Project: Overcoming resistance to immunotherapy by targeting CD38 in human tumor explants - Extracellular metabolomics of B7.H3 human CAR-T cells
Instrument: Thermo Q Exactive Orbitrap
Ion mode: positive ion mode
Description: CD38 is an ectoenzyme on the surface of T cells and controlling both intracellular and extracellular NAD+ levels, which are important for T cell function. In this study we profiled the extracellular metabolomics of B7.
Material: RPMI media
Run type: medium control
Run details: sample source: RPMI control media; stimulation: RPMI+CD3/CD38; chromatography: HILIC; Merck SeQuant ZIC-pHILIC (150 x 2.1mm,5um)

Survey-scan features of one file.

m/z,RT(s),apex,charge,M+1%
127.050,438,1.7e6,-,-
116.060,438,1.4e6,-,-
221.092,438,5.9e5,-,-
382.097,439,8.8e5,-,-
187.108,439,4.7e5,-,-
157.097,440,2.1e6,-,-
245.150,440,1.9e6,-,-
231.134,440,7.6e5,-,-
146.118,440,4.3e5,-,-
582.273,440,3.8e5,-,-
241.155,441,3.1e6,1,15
121.081,441,2.9e6,-,-
310.113,441,1.1e6,-,-
186.087,441,7.8e5,-,-
231.076,441,5.9e5,-,-
194.048,441,5.5e5,-,-
332.095,442,9.1e5,-,-
368.166,442,7.8e5,-,-
506.348,442,4.5e5,-,-
354.202,442,4.4e5,-,-
116.039,444,2.4e6,-,-
277.103,444,3.7e5,-,-
121.088,445,7.6e5,-,-
116.048,445,4.7e5,-,-
71.073,445,3.7e5,-,-
116.078,446,2.5e6,-,-
116.080,446,1.3e6,-,-
160.035,446,1.2e6,-,-
182.092,446,1.1e6,-,-
381.136,446,6.0e5,-,-
498.281,446,3.0e5,-,-
327.158,447,9.5e5,-,-
245.124,447,6.8e5,-,-
220.093,447,5.6e5,-,-
116.080,448,1.5e6,-,-
116.084,448,1.5e6,-,-
378.140,450,1.9e6,-,-
170.129,450,1.4e6,-,-
160.097,450,7.8e5,-,-
211.105,450,4.2e5,-,-
184.060,452,1.0e6,-,-
217.118,452,4.6e5,-,-
169.061,452,3.8e5,-,-
126.092,452,3.7e5,-,-
175.072,452,3.6e5,-,-
300.645,452,3.4e5,-,-
139.050,452,3.3e5,-,-
84.081,452,2.7e5,-,-
269.074,453,8.7e5,-,-
597.112,453,4.9e5,-,-
182.088,454,2.0e6,-,-
136.081,454,8.0e5,-,-
206.081,454,6.7e5,-,-
577.126,454,6.1e5,-,-
257.124,454,6.0e5,-,-
112.112,454,4.5e5,-,-
227.055,454,3.8e5,-,-
300.134,454,2.7e5,-,-
575.130,455,2.9e6,-,-
264.079,455,2.0e6,1,19
165.062,455,8.0e5,-,-
184.072,455,7.3e5,-,-
165.047,455,6.3e5,-,-
260.059,455,5.6e5,-,-
77.039,455,4.5e5,-,-
210.087,455,3.2e5,-,-
204.063,455,3.2e5,-,-
136.118,455,3.0e5,-,-
289.072,455,2.8e5,-,-
137.060,456,2.1e6,-,-
285.058,456,1.7e6,-,-
156.074,456,1.5e6,-,-
91.054,456,1.4e6,-,-
125.071,456,1.2e6,-,-
194.085,456,1.1e6,-,-
107.049,456,9.0e5,-,-
170.087,456,6.9e5,-,-
164.071,456,6.9e5,-,-
160.108,456,5.1e5,-,-
109.076,456,5.1e5,-,-
160.076,456,4.7e5,-,-
129.092,456,4.5e5,-,-
194.113,456,3.4e5,-,-
130.068,457,2.9e6,-,-
444.150,457,2.8e6,-,-
183.078,457,1.8e6,-,-
226.045,457,1.8e6,-,-
366.116,457,1.4e6,1,20
103.054,457,9.6e5,-,-
95.049,457,8.5e5,-,-
144.096,457,6.0e5,-,-
166.098,457,4.7e5,-,-
277.089,457,3.8e5,-,-
197.045,457,3.5e5,-,-
207.124,457,3.5e5,-,-
109.065,457,2.9e5,-,-
127.076,458,2.0e6,-,-
126.103,458,1.5e6,-,-
171.090,458,1.2e6,-,-
223.108,458,1.2e6,-,-
367.050,458,8.0e5,-,-
286.103,458,5.4e5,-,-
113.035,458,5.2e5,-,-
219.134,458,4.8e5,-,-
420.213,458,4.3e5,-,-
301.032,458,3.8e5,-,-
363.155,458,3.3e5,-,-
96.068,458,3.3e5,-,-
315.178,458,3.0e5,-,-
242.284,458,2.6e5,-,-
191.105,460,2.7e6,-,-
576.133,460,9.4e5,-,-
182.146,460,9.3e5,-,-
173.081,460,5.7e5,-,-
137.073,460,5.0e5,-,-
136.083,460,4.0e5,-,-
117.057,460,2.7e5,-,-
182.091,461,2.2e6,-,-
100.076,461,1.4e6,-,-
445.153,461,5.3e5,-,-
289.187,461,3.7e5,-,-
193.134,461,3.3e5,-,-
119.051,461,3.2e5,-,-
288.203,461,3.1e5,-,-
170.033,461,2.7e5,-,-
190.108,462,2.2e6,1,12
115.039,462,1.5e6,-,-
273.108,462,1.2e6,-,-
152.047,462,7.7e5,-,-
153.066,462,5.8e5,-,-
172.097,462,5.5e5,-,-
141.066,462,4.6e5,-,-
178.123,462,4.4e5,-,-
230.066,462,3.6e5,-,-
101.069,462,3.1e5,-,-
212.165,462,2.6e5,-,-
171.077,463,1.4e6,-,-
144.982,463,1.2e6,-,-
202.180,463,5.4e5,-,-
172.060,463,4.2e5,-,-
261.061,463,4.1e5,-,-
126.066,463,4.0e5,-,-
186.160,463,3.8e5,-,-
279.159,463,3.7e5,-,-
237.196,463,3.5e5,-,-
454.178,463,3.0e5,-,-
366.053,463,2.9e5,-,-
115.050,464,7.7e5,-,-
170.100,464,5.8e5,-,-
138.055,464,4.6e5,-,-
392.288,464,4.0e5,-,-
187.144,464,3.8e5,-,-
169.134,464,3.1e5,-,-
366.139,464,2.7e5,-,-
133.061,465,8.7e5,-,-
146.980,465,6.4e5,-,-
144.102,467,2.7e6,-,-
162.057,467,8.5e5,-,-
168.138,467,5.4e5,-,-
162.101,468,4.4e5,-,-
290.269,468,3.1e5,-,-
144.066,469,1.6e6,-,-
236.014,469,1.5e6,-,-
88.076,469,1.3e6,-,-
201.051,469,7.0e5,-,-
133.032,469,5.5e5,-,-
155.107,469,5.1e5,-,-
180.069,469,4.3e5,-,-
152.071,469,3.7e5,-,-
99.055,469,3.7e5,-,-
156.066,469,3.6e5,-,-
146.154,469,3.3e5,-,-
309.127,469,2.9e5,-,-
172.133,470,2.4e6,1,13
163.110,470,1.5e6,-,-
187.071,470,1.2e6,1,15
154.057,470,5.6e5,-,-
291.119,470,4.7e5,-,-
171.149,470,4.5e5,-,-
153.041,470,2.7e5,-,-
206.045,471,4.7e5,-,-
308.113,471,3.9e5,-,-
280.118,471,3.0e5,-,-
112.051,471,3.0e5,-,-
349.165,471,2.8e5,-,-
302.160,471,2.6e5,-,-
198.076,472,1.4e6,-,-
204.160,472,7.2e5,-,-
212.067,472,5.4e5,-,-
267.049,472,4.3e5,-,-
124.041,472,2.8e5,-,-
162.107,473,2.1e6,-,-
229.093,473,1.1e6,-,-
251.075,473,1.0e6,-,-
89.035,473,1.0e6,-,-
257.027,473,7.0e5,-,-
206.102,473,6.8e5,-,-
102.091,473,6.4e5,-,-
268.093,473,4.1e5,-,-
103.039,473,3.5e5,-,-
